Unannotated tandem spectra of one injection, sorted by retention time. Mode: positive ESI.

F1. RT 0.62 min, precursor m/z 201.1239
86.0959(41)
110.0685(9)
114.0910(15)
128.1098(14)
153.1022(16)
155.1178(10)
156.1028(8)
173.1294(57)
183.1118(18)
201.1252(100)

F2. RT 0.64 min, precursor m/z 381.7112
91.0538(17)
110.0716(8)
119.0487(12)
129.1020(29)
136.0752(100)
147.0438(9)
181.0976(18)
215.1394(18)
239.1529(12)
292.1302(9)

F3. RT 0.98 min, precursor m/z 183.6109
86.0982(7)
93.0422(9)
95.0595(10)
97.9695(5)
110.0710(100)
117.9496(6)
138.0641(11)
141.9583(15)
178.1338(28)
181.1073(11)

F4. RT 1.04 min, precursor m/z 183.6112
83.0576(10)
86.0970(49)
95.0583(11)
110.0721(100)
113.9652(10)
138.0677(20)
141.9588(26)
156.0766(10)
159.9708(23)
178.1335(28)

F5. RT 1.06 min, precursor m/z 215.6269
84.0815(100)
86.0988(24)
129.1045(16)
130.0644(75)
159.0937(31)
169.1327(15)
170.0592(17)
173.0959(16)
184.1097(21)
188.0731(35)

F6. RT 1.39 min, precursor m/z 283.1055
86.0960(29)
110.0690(20)
116.0700(22)
124.1124(11)
125.0675(12)
129.1005(15)
132.1011(11)
157.1069(15)
225.1003(13)
283.1076(100)

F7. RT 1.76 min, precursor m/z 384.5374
86.0981(29)
101.0721(24)
110.0697(100)
155.0926(24)
186.1197(25)
217.1178(32)
266.1195(36)
296.1592(30)
315.1479(30)
363.1741(90)

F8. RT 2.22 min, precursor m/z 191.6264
83.0583(3)
86.0961(83)
87.1045(4)
110.0709(100)
111.0720(6)
126.0794(3)
138.0644(11)
156.0784(6)
166.0607(5)
178.1352(8)

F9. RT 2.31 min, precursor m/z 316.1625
104.0516(19)
112.0854(10)
183.1228(12)
188.0927(26)
200.1489(16)
213.0854(10)
229.1529(41)
255.1060(8)
272.1328(100)
273.1362(11)

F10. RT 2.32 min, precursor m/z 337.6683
130.0455(17)
136.0711(12)
143.1132(70)
147.0714(21)
171.1075(16)
227.0960(12)
233.1209(19)
244.1214(100)
245.1247(9)
261.1152(14)

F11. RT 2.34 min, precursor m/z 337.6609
130.0428(16)
136.0683(13)
143.1100(71)
147.0681(21)
171.1033(15)
227.0903(10)
233.1162(19)
244.1160(100)
245.1187(9)
261.1090(14)

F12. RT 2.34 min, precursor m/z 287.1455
86.0915(7)
112.0806(14)
116.0639(100)
117.0670(9)
120.0735(20)
127.0792(11)
142.0898(38)
169.1002(10)
186.1239(22)
214.1183(64)

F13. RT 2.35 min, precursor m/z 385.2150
86.0895(5)
127.0765(9)
155.0696(10)
215.1227(100)
216.1254(9)
268.1447(5)
272.1402(35)
273.1422(4)
339.2129(3)
385.2152(11)

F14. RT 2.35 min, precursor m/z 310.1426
84.0741(16)
104.0446(82)
120.0714(21)
129.0920(12)
130.0759(13)
147.1008(19)
217.1175(17)
244.1468(100)
245.1141(12)
245.1454(11)

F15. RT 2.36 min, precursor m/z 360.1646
86.0901(8)
116.0614(43)
120.0715(56)
213.1067(41)
217.1170(100)
218.1191(14)
245.1100(68)
247.0923(18)
263.1189(23)
360.1645(28)

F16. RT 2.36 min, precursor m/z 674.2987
130.0402(7)
147.0646(21)
233.1104(19)
244.1107(100)
245.1060(12)
261.1033(12)
431.1946(8)
504.2058(77)
505.2060(28)
674.2972(24)

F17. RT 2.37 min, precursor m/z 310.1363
84.0722(11)
104.0422(76)
120.0689(11)
129.0895(8)
147.0985(13)
217.1119(15)
226.1328(8)
244.1416(100)
245.1176(12)
286.1366(8)

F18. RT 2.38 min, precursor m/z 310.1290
84.0700(15)
104.0398(84)
116.0558(10)
120.0656(20)
129.0864(10)
147.0939(16)
217.1060(16)
244.1363(100)
245.0986(14)
245.1222(11)

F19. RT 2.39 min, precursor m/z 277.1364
84.0340(29)
84.0703(20)
86.0859(100)
110.0573(12)
120.0666(11)
130.0340(25)
147.0587(10)
183.1272(23)
211.1185(33)
244.0986(17)

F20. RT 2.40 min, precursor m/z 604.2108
136.0562(26)
169.1087(20)
227.0693(13)
233.0947(13)
261.0858(15)
360.1417(13)
441.1724(12)
489.1630(40)
490.1654(11)
604.2099(100)

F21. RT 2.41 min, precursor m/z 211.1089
86.0822(15)
98.0433(8)
114.0717(4)
138.1045(9)
153.0401(2)
154.0473(13)
155.0540(2)
155.1279(5)
183.1189(15)
211.1088(100)

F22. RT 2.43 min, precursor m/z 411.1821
139.0965(20)
153.0734(32)
167.0856(12)
169.1020(18)
195.0764(22)
197.0918(32)
215.0985(100)
216.1017(10)
298.1194(55)
411.1824(27)

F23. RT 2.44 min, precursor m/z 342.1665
86.0780(10)
183.1106(8)
199.1387(3)
211.0998(11)
229.1066(100)
230.1092(10)
342.1666(20)

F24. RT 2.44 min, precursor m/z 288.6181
86.0779(26)
110.0478(100)
111.0505(4)
116.0459(72)
138.0360(4)
161.0752(4)
178.0961(26)
223.1084(40)
251.0975(49)
252.1003(6)

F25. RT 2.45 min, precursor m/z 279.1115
86.0779(100)
87.0815(4)
103.0336(4)
120.0552(97)
121.0584(6)
132.0737(3)
166.0506(17)
167.0545(3)
233.1135(3)
279.1111(12)

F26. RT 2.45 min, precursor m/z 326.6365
86.0781(35)
130.0222(15)
147.0452(23)
169.0979(24)
185.1258(43)
197.0869(15)
213.1152(18)
227.0548(16)
244.0775(100)
310.1464(14)

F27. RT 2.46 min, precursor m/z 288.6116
86.0762(24)
110.0453(100)
111.0479(5)
116.0433(67)
138.0341(4)
178.0923(25)
223.1036(39)
224.1056(5)
251.0916(40)
252.0954(5)

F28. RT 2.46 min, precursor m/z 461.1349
101.0465(2)
110.0454(5)
157.0601(11)
178.0915(2)
205.0525(14)
223.1044(3)
229.1011(100)
230.1042(11)
233.0411(5)
251.0922(7)

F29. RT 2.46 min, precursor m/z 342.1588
86.0758(27)
183.1071(11)
185.1200(3)
199.1337(7)
211.0952(12)
227.1212(3)
229.1012(100)
230.1057(12)
231.1145(4)
342.1589(21)

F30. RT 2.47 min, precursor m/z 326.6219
86.0740(39)
130.0165(17)
147.0384(25)
169.0903(26)
185.1173(42)
197.0789(16)
213.1064(19)
227.0438(16)
244.0667(100)
310.1324(15)

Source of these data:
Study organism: Homo sapiens
MS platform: maXis
Method: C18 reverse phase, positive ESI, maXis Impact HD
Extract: SPE, 100% methanol elution
Material: culture supernatant
Setting: anaerobic
Medium: tryptic soy broth
Strain: Bacteroides sp. D20
Data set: HMP cultures full set
Accession: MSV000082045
